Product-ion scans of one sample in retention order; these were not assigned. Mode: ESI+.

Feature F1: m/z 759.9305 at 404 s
mz	Height
168.0656	1728
184.0730	8490
186.0758	1810
204.0866	6962
274.0915	9999
292.1030	3471
337.2683	1550
339.2869	2153
366.1404	5590
520.5094	2929
577.5164	3271
615.5704	1893
616.5657	1721
617.5853	2270

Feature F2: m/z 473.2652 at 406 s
mz	Height
109.0648	248
137.0934	277
140.0684	292
169.0828	289
196.0671	298
249.1069	251
313.2741	1265
314.2804	616
353.2718	463
415.2155	1970
433.2314	9999
434.2258	419
449.2009	339
473.2674	251

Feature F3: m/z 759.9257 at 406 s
mz	Height
168.0641	2925
184.0735	9213
204.0868	4218
274.0920	9999
313.2722	1568
337.2696	2157
339.2894	3930
366.1378	7411
518.3206	1479
520.5050	2761
577.5153	2685
615.5670	2206
617.5869	3225
618.5999	1794

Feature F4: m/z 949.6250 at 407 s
mz	Height
104.1047	434
184.0732	344
204.0862	244
478.3288	203
496.3382	9999
497.3427	2824
498.3445	634
518.3168	1263
519.3242	259

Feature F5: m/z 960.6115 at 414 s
mz	Height
339.2884	3361
340.2918	726
419.2545	495
462.2966	2052
463.2992	570
480.3070	9999
481.3110	2849
482.3110	499
482.3587	293

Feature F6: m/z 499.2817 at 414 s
mz	Height
104.1061	921
184.0722	2927
195.0004	395
313.2731	948
339.2892	2370
340.2942	494
441.2392	1700
459.2483	9999
460.2498	422
475.2145	2585
476.2228	657
493.2207	418
496.3365	969
497.3353	532

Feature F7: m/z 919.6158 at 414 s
mz	Height
339.2854	1950
366.1372	727
397.2683	2627
422.3005	1297
438.2983	1594
440.3110	5395
441.3163	2141
462.2954	2641
480.3069	9999
481.3089	1979
482.3574	1042
483.3690	806
504.3416	1108
655.5577	992

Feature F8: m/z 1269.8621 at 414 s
mz	Height
184.0721	293
339.2879	980
462.2980	918
480.3058	9999
481.3132	1487
482.3204	342
482.3570	939
605.5417	1445
606.5474	514
787.6721	278
788.6161	371
790.5658	701
791.5589	756
792.5880	290

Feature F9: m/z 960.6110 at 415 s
mz	Height
104.1069	718
339.2867	3623
340.2901	655
419.2557	513
462.2945	1946
463.2950	415
480.3058	8788
481.3100	2214
482.3577	9999
483.3609	2165
484.3622	401
504.3374	266
522.3507	1277
523.3542	446

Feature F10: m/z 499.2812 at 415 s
mz	Height
104.1067	3213
184.0711	4284
228.9830	1144
339.2871	3296
361.2697	1017
441.2359	2719
457.2042	1070
458.1988	969
459.2457	9999
460.2471	1296
475.2145	2817
476.2129	926
482.3690	1153
496.3337	1332

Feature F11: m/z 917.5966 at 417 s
mz	Height
104.1055	646
266.2906	312
339.2887	2269
438.2930	3235
439.3005	756
462.2989	1199
480.3082	4404
481.3053	759
481.3460	465
482.3574	9999
483.3626	2232
504.3447	603
522.3492	464
544.3339	1186

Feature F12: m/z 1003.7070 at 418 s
mz	Height
104.1062	565
184.0745	791
480.3438	6069
481.3468	1406
482.3571	1764
483.3573	688
502.3262	279
522.3536	9999
523.3570	3257
524.3582	428
544.3351	1172
545.3411	471
1001.6927	3288
1003.7047	1822

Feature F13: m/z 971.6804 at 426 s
mz	Height
104.1081	477
264.2638	307
365.3025	205
464.3107	1512
465.3149	310
506.3536	792
507.3629	305
508.3750	9999
509.2769	228
509.3775	2632
510.3554	1196
630.6117	322

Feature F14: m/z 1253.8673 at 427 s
mz	Height
204.0864	352
366.1360	340
464.3112	9999
465.3182	2678
466.3161	1124
506.3537	945
508.3800	1092
605.5473	2954
606.5751	760
657.2361	379
788.6035	423
790.5588	1507
791.5685	706
792.5748	374

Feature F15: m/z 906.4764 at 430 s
mz	Height
91.0559	1023
184.0741	1668
412.3717	1212
452.3100	2384
453.3180	1432
508.3745	1039
530.3491	1141
627.5359	7569
628.5397	6215
629.5438	4258
773.1461	1220
819.4891	1070
904.7303	1637
906.4786	9999

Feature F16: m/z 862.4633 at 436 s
mz	Height
184.0744	1721
490.3249	1048
520.5064	3996
521.5090	1721
538.5217	875
557.3690	933
603.5333	9999
604.5394	4260
605.5627	2458
606.5383	1255
844.5994	1894
844.6581	1479
858.7159	1243
862.4564	2234

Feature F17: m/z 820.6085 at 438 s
mz	Height
133.0869	1095
177.1190	483
184.0726	9999
185.0748	1014
366.1365	358
397.2423	417
627.5286	331
631.5788	610
632.5731	323
633.5779	654
634.5887	345
635.3716	507
635.4216	368
820.6054	1000

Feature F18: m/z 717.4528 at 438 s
mz	Height
109.1000	455
123.0459	273
125.0996	275
184.0723	9999
268.2224	817
337.2715	754
339.2881	1393
378.2907	394
382.2668	1542
468.3657	329
575.5043	778
576.5002	331
577.5157	1947
578.5176	771

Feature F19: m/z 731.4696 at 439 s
mz	Height
184.0734	4726
200.1376	2477
237.1234	1348
268.2260	5229
307.2975	1135
337.2733	3337
339.2878	9735
340.2894	2800
382.2678	9999
392.2911	1581
450.3326	1603
467.3570	3064
495.3539	2256
591.5698	1543

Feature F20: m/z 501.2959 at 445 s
mz	Height
182.1089	218
195.0129	220
341.3040	1194
342.3000	288
361.2681	458
363.2860	392
443.2483	731
461.2611	9999
462.2719	437
477.2364	355

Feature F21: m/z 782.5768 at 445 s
mz	Height
184.0725	9999
189.1611	269
337.2740	787
339.2873	1151
341.3000	515
361.2710	795
361.3462	316
362.2746	404
363.2868	348
389.3019	1492
390.2980	652
392.2874	1076
420.3181	264
641.5852	525

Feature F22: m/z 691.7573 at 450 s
mz	Height
168.0643	644
177.1075	1180
184.0734	9999
185.0728	912
345.1500	541
353.1626	702
378.2285	514
382.2688	720
438.3397	966
439.3361	805
551.5074	792
686.0743	957
688.5742	554
691.7552	2401

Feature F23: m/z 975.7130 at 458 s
mz	Height
104.1079	299
264.2642	568
466.3269	1592
508.3745	297
510.2954	444
510.3892	9999
511.3927	2610
512.3959	291
630.6196	534
631.6182	202
632.6296	244

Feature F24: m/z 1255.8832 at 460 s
mz	Height
104.1088	935
366.1427	963
466.3289	9999
467.3298	3874
508.3737	2365
509.3747	1000
510.3895	1733
603.5325	1041
605.5475	3274
606.5541	1384
657.2319	908
725.5517	779
790.5697	3200
791.5518	1095

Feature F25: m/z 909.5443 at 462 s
mz	Height
184.0730	5434
283.0184	9999
284.0251	1345
341.3060	2263
426.3514	2727
627.5294	2636
628.5405	3300
629.5399	5200
630.5349	1999
631.5621	1273
632.5426	1545
649.5005	1672
650.5309	1318
909.5436	3955

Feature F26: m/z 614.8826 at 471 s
mz	Height
133.0846	3713
138.0531	3940
168.0649	3117
177.1116	3222
186.0747	1476
204.0844	2433
221.1370	2167
264.2686	4572
265.2726	1052
366.1408	1152
415.2533	9999
416.2549	2171
520.5043	2595
521.5161	1064

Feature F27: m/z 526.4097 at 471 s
mz	Height
102.0911	1893
115.0380	342
123.1170	1463
128.1077	338
184.0722	435
255.2299	4794
256.2333	800
272.2525	328
312.2893	9999
313.2949	1734
314.2976	287
338.3004	696
339.3050	441
526.4082	970

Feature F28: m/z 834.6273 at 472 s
mz	Height
119.0847	239
184.0733	9999
185.0741	621
185.1304	370
186.0732	435
361.2740	2391
362.2769	662
366.1347	276
474.3759	454
577.5167	1060
693.6172	386
695.6307	361
830.6931	314
831.7020	460

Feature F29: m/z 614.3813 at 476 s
mz	Height
138.0547	9452
144.0646	1422
168.0647	3823
186.0756	3049
204.0859	4653
205.0898	1669
264.2674	9999
265.2679	2224
282.2784	1664
366.1380	2832
502.4963	3142
503.4996	1548
520.5070	6645
521.5068	3003

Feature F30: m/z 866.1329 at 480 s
mz	Height
181.1254	600
184.0765	823
520.5123	1494
538.5167	594
603.5319	9999
603.6129	649
604.5401	5620
605.5413	5156
606.5452	2600
734.1514	572
757.4412	567
845.6111	998
862.6599	649
866.1289	3130

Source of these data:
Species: Homo sapiens
MS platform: maXis
Run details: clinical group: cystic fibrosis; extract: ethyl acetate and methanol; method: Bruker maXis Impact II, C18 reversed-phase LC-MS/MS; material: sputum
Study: Longitudinal CF Sputum Samples
Keywords: Cystic Fibrosis
MassIVE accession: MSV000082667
